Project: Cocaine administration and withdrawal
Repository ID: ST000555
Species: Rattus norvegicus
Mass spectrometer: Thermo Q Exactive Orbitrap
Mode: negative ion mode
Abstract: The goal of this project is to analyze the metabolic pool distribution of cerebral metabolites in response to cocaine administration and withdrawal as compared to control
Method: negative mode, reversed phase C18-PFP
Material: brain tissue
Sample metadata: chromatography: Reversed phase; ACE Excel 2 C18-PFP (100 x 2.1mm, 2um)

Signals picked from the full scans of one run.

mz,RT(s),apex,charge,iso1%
769.2,357,6.2e3,-,-
406.5,357,5.8e3,-,-
894.5,358,3.0e4,-,-
967.1,358,2.2e4,-,-
882.8,358,1.9e4,-,-
423.1,358,1.7e4,-,-
952.8,358,1.2e4,-,-
405.5,358,1.1e4,-,-
923.1,358,1.1e4,-,-
846.3,358,1.0e4,-,-
950.4,358,9.5e3,-,-
715.6,358,9.4e3,-,-
931.5,358,8.8e3,-,-
374.3,358,8.1e3,-,-
407.1,358,6.9e3,-,-
135.0,358,6.3e3,-,-
681.5,358,6.2e3,-,-
436.6,358,6.1e3,-,-
697.4,358,5.9e3,-,-
975.9,358,3.2e4,-,-
376.2,358,3.2e4,-,-
421.8,358,3.0e4,-,-
982.2,358,1.3e4,-,-
383.0,358,1.2e4,-,-
913.8,358,1.1e4,-,-
384.3,358,1.1e4,-,-
796.7,358,1.1e4,-,-
658.8,358,1.0e4,-,-
784.7,358,9.4e3,-,-
930.8,358,9.2e3,-,-
159.1,358,8.0e3,-,-
413.3,358,6.2e3,-,-
818.5,358,6.2e3,-,-
595.4,359,1.4e4,-,-
419.4,359,1.3e4,-,-
732.5,359,1.1e4,-,-
984.3,359,9.9e3,-,-
788.0,359,9.1e3,-,-
909.5,359,9.0e3,-,-
904.6,359,2.3e4,-,-
